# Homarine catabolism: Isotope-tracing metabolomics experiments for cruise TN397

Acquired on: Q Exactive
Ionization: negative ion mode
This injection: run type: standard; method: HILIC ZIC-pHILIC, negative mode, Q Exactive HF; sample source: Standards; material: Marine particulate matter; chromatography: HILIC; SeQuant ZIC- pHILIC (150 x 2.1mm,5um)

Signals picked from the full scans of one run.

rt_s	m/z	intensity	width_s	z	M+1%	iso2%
936	61.0270	8.2e4	20	-	-	-
936	211.0736	7.0e4	35	-	-	-
936	263.9120	4.8e4	4	-	-	-
936	119.0435	4.3e4	16	-	-	-
937	66.0166	6.2e4	27	-	-	-
939	129.0549	4.1e4	15	-	-	-
939	80.0107	4.1e4	10	-	-	-
940	96.9764	1.0e5	56	-	-	-
940	167.0569	4.4e4	36	-	-	-
941	146.0716	2.1e5	90	-	-	-
941	134.9810	1.7e5	45	-	-	-
941	201.0780	1.2e5	25	-	-	-
941	162.0303	7.3e4	10	-	-	-
941	205.1595	5.4e4	35	-	-	-
941	226.0735	5.3e4	35	-	-	-
941	170.0467	4.9e4	18	-	-	-
941	203.0572	4.1e4	19	-	-	-
941	158.0546	4.1e4	18	-	-	-
942	118.0401	5.4e5	28	-	-	-
942	61.0043	1.0e5	16	-	-	-
943	96.9590	3.3e5	44	-	-	-
943	83.9931	6.6e4	80	-	-	-
943	141.0297	5.4e4	26	-	-	-
943	156.9424	5.1e4	30	-	-	-
943	146.0464	4.8e4	10	-	-	-
944	102.9877	5.1e4	51	-	-	-
945	116.9276	2.3e5	21	-	-	-
945	108.0387	1.4e5	11	-	-	-
945	84.0444	5.8e4	95	-	-	-
945	96.0444	5.6e4	35	-	-	-
945	83.0321	4.7e4	9	-	-	-
946	132.9834	5.4e5	37	-	-	-
946	213.0736	5.2e4	9	-	-	-
947	61.0166	4.0e5	6	-	-	-
947	61.0014	2.1e5	6	-	-	-
947	172.0704	5.6e4	26	-	-	-
949	86.0236	4.4e5	8	-	-	-
949	256.9469	6.2e4	32	-	-	-
949	239.1057	5.0e4	54	-	-	-
949	197.0829	4.5e4	8	-	-	-
949	218.1048	4.4e4	10	-	-	-
950	215.0937	5.6e4	15	-	-	-
950	108.0324	4.1e4	13	-	-	-
951	122.0715	7.1e4	16	-	-	-
951	164.0652	4.8e4	38	-	-	-
952	172.0511	5.3e4	29	-	-	-
952	160.0701	5.1e4	18	-	-	-
953	98.9658	9.7e4	74	-	-	-
953	61.0269	6.5e4	11	-	-	-
953	68.0243	4.7e4	8	-	-	-
953	99.0553	4.3e4	20	-	-	-
954	142.0402	1.0e5	24	-	-	-
954	117.0448	7.6e4	59	-	-	-
954	153.0299	5.3e4	19	-	-	-
954	255.1003	5.1e4	6	-	-	-
954	182.0469	4.2e4	7	-	-	-
954	93.0003	4.1e4	12	-	-	-
955	95.0240	5.6e5	49	-	-	-
955	107.0434	5.3e5	84	-	-	-
955	61.0166	4.0e5	9	-	-	-
955	172.0623	2.0e5	68	-	-	-
955	152.0459	2.0e5	64	-	-	-
955	161.0462	1.9e5	83	-	-	-
955	134.0715	1.7e5	61	-	-	-
955	84.0273	1.4e5	51	-	-	-
955	94.0036	1.4e5	14	-	-	-
955	127.0504	1.2e5	47	-	-	-
955	115.0139	1.0e5	11	-	-	-
955	137.0541	7.8e4	43	-	-	-
955	137.0712	5.1e4	29	-	-	-
955	237.0894	4.6e4	8	-	-	-
955	141.0200	4.2e4	11	-	-	-
955	93.0083	5.2e5	41	-	-	-
955	186.0781	2.7e5	84	-	-	-
955	125.0347	2.6e5	39	-	-	-
955	198.0783	1.7e5	48	-	-	-
955	104.0244	1.3e5	35	-	-	-
955	103.0289	4.9e4	10	-	-	-
955	232.0842	4.6e4	5	-	-	-
955	217.0730	4.3e4	19	-	-	-
956	207.9532	5.1e4	13	-	-	-
957	177.0413	5.9e4	64	-	-	-
959	240.8710	6.5e4	18	-	-	-
959	263.9122	4.5e4	5	-	-	-
962	101.0598	1.8e5	134	-	-	-
962	208.9497	5.0e4	31	-	-	-
962	61.0091	5.0e4	12	-	-	-
962	99.0553	4.8e4	12	-	-	-
962	131.0435	4.5e4	10	-	-	-
963	112.0506	4.4e4	24	-	-	-
965	120.0557	5.6e5	6	-	-	-
965	61.0011	4.4e5	6	-	-	-
965	61.0267	9.6e4	9	-	-	-
965	123.0303	5.4e4	26	-	-	-
965	156.9424	5.1e4	18	-	-	-
966	242.1049	4.6e4	12	-	-	-
968	112.0394	1.3e5	5	-	-	-
968	135.0384	5.8e4	46	-	-	-
968	165.0411	5.4e4	70	-	-	-
968	255.1002	4.6e4	9	-	-	-
969	61.0040	7.3e4	7	-	-	-
969	82.0481	4.1e4	17	-	-	-
970	61.0267	7.1e4	7	-	-	-
970	85.0032	6.4e4	53	-	-	-
970	69.0163	5.1e4	29	-	-	-
970	83.0321	4.4e4	7	-	-	-
971	158.0466	1.2e5	14	-	-	-
971	161.0827	1.2e5	39	-	-	-
971	203.0936	1.0e5	8	-	-	-
971	155.0356	1.0e5	6	-	-	-
971	158.0353	9.1e4	12	-	-	-
971	93.0196	8.1e4	25	-	-	-
971	149.0542	6.6e4	51	-	-	-
971	149.0349	5.5e4	37	-	-	-
971	176.0574	5.3e4	14	-	-	-
971	103.9979	4.2e4	17	-	-	-
972	141.0007	5.0e4	13	-	-	-
972	99.9248	4.6e4	6	-	-	-
973	61.0047	5.3e4	18	-	-	-
974	61.0094	4.7e4	14	-	-	-
975	86.0236	5.5e5	43	-	-	-
975	108.0557	1.7e5	67	-	-	-
975	156.0560	9.3e4	37	-	-	-
975	93.0277	6.5e4	51	-	-	-
975	123.0384	5.3e4	17	-	-	-
975	66.0166	5.2e4	19	-	-	-
975	94.9920	4.1e4	13	-	-	-
976	135.9443	3.5e5	78	-	-	-
976	76.0029	2.1e5	36	-	-	-
976	143.0355	9.4e4	22	-	-	-
976	200.0575	7.3e4	30	-	-	-
976	109.9410	6.5e4	42	-	-	-
976	115.0059	6.3e4	79	-	-	-
976	229.0844	5.8e4	30	-	-	-
976	157.0116	5.4e4	8	-	-	-
976	119.0480	5.3e4	10	-	-	-
976	109.0510	4.8e4	6	-	-	-
976	232.0842	4.4e4	15	-	-	-
977	61.0270	7.8e4	13	-	-	-
977	214.0809	7.3e4	9	-	-	-
977	207.9531	4.5e4	18	-	-	-
978	61.0167	5.5e5	5	-	-	-
978	126.0300	9.0e4	44	-	-	-
978	102.0267	8.3e4	53	-	-	-
978	141.0297	6.4e4	40	-	-	-
978	93.0003	4.3e4	20	-	-	-
979	123.0667	5.1e4	57	-	-	-
979	73.0158	2.8e5	34	-	-	-
979	205.1596	5.6e4	13	-	-	-
979	136.0143	4.9e4	25	-	-	-
980	137.9397	1.5e5	60	-	-	-
980	115.0292	9.1e4	40	-	-	-
981	188.0574	1.1e5	11	-	-	-
981	118.0037	5.8e4	84	-	-	-
981	162.0303	5.6e4	43	-	-	-
982	154.0615	8.4e4	16	-	-	-
982	170.0467	6.8e4	45	-	-	-
982	210.0593	6.4e4	37	-	-	-
982	168.0772	4.5e4	26	-	-	-
983	99.0553	5.0e4	49	-	-	-
983	182.0467	4.8e4	20	-	-	-
984	93.0084	5.2e5	42	-	-	-
984	121.0398	3.6e5	67	-	-	-
984	162.0667	3.2e5	84	-	-	-
984	116.0245	2.8e5	66	-	-	-
984	119.0241	2.6e5	26	-	-	-
984	177.0777	2.5e5	64	-	-	-
984	113.0346	1.9e5	79	-	-	-
984	104.0244	1.5e5	24	-	-	-
984	72.9920	1.2e5	36	-	-	-
984	165.0776	1.1e5	82	-	-	-
984	147.0305	1.1e5	28	-	-	-
984	119.0354	9.9e4	17	-	-	-
984	95.0604	9.0e4	71	-	-	-
984	151.0618	8.7e4	44	-	-	-
984	199.0622	6.9e4	40	-	-	-
984	164.0572	5.7e4	13	-	-	-
984	160.0703	5.4e4	19	-	-	-
984	141.0006	4.8e4	18	-	-	-
984	144.0196	4.8e4	11	-	-	-
984	207.0885	4.8e4	26	-	-	-
984	103.0291	4.3e4	18	-	-	-
985	107.0241	4.6e5	69	-	-	-
985	98.0237	3.5e5	107	-	-	-
985	147.0669	3.4e5	25	-	-	-
985	67.0289	2.5e5	82	-	-	-
985	137.0348	2.1e5	84	-	-	-
985	84.0192	2.0e5	21	-	-	-
985	173.0464	2.0e5	38	-	-	-
985	173.0827	1.7e5	64	-	-	-
985	135.0668	1.1e5	66	-	-	-
985	79.0290	1.0e5	66	-	-	-
985	178.0617	1.0e5	66	-	-	-
985	243.1001	6.4e4	25	-	-	-
985	78.9178	5.4e4	48	-	-	-
986	61.0174	5.1e5	3	-	-	-
986	144.0560	2.3e5	66	-	-	-
986	187.0621	2.1e5	38	-	-	-
986	184.0625	1.4e5	35	-	-	-
986	150.0302	1.3e5	36	-	-	-
